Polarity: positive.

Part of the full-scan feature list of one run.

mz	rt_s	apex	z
1221.340	235	3.4e1	-
447.106	235	2.4e1	-
609.155	236	4.3e1	-
633.144	236	3.9e1	-
545.045	236	2.6e1	-
112.959	236	1.6e1	-
158.006	237	7.5e0	-
757.235	238	2.5e1	-
177.062	238	1.3e1	-
422.166	238	3.1e1	-
130.970	239	4.4e1	-
156.972	239	1.0e1	-
100.510	239	9.1e0	-
169.980	239	1.2e1	-
110.019	239	1.0e1	-
141.962	240	5.2e1	-
128.955	240	3.8e1	-
353.055	240	3.2e1	-
111.979	240	7.3e0	-
185.989	240	7.1e0	-
186.961	242	2.9e1	-
145.928	242	8.1e0	-
272.123	242	2.3e1	-
653.828	242	1.6e1	-
112.966	243	8.1e0	-
587.147	244	5.8e1	-
665.091	244	5.8e1	-
664.082	244	5.6e1	-
591.614	244	4.6e1	-
1151.307	244	3.1e1	-
280.029	244	1.3e1	-
731.069	245	3.7e1	-
787.245	246	2.3e1	-
613.162	246	1.0e1	-
111.985	246	1.3e1	-
481.117	247	1.3e1	-
151.041	248	4.9e1	-
448.110	248	4.5e1	-
130.971	248	3.9e1	-
169.054	248	1.9e1	-
757.241	248	1.6e1	-
773.204	249	1.9e1	-
310.040	249	1.6e1	-
159.962	249	1.1e1	-
141.059	249	1.0e1	-
664.083	250	3.8e1	1
567.630	250	1.6e1	-
330.554	251	1.7e1	-
115.966	251	8.1e0	-
114.972	251	9.1e0	-
128.954	252	4.3e1	-
181.055	252	3.6e1	-
186.962	254	3.6e1	-
476.323	254	2.2e1	-
143.962	255	1.1e1	-
155.000	255	1.8e1	-
159.970	255	9.6e0	-
168.066	256	1.3e1	-
597.764	257	1.7e1	-
158.001	257	1.1e1	-
325.041	257	1.8e1	-
647.102	257	8.1e0	-
110.026	258	1.2e1	-
102.093	259	2.2e1	-
102.096	259	1.8e1	-
201.013	260	1.2e1	-
159.965	260	1.1e1	-
115.969	260	1.1e1	-
612.182	260	1.0e1	-
111.022	260	4.0e1	-
186.965	260	3.2e1	-
169.986	260	1.2e1	-
112.956	261	1.4e1	-
100.510	261	1.1e1	-
114.974	261	1.1e1	-
737.175	261	9.1e0	-
741.225	262	1.5e1	-
594.165	262	8.1e0	-
105.035	263	3.4e1	-
111.984	263	1.6e1	-
756.190	263	2.3e1	-
115.964	264	1.2e1	-
340.057	265	1.8e1	-
111.988	265	9.1e0	-
1302.268	265	5.1e1	-
647.167	265	4.2e1	-
841.138	265	2.9e1	-
682.137	265	1.7e1	-
112.015	266	1.9e1	-
112.965	267	8.6e0	-
111.019	268	3.7e1	-
736.749	268	2.1e1	3
596.167	269	2.3e1	-
611.164	269	2.0e1	-
117.934	269	7.9e0	-
186.964	270	3.6e1	-
115.968	270	1.8e1	-
801.235	270	2.9e1	-
771.230	270	2.4e1	-
578.166	270	8.8e0	-
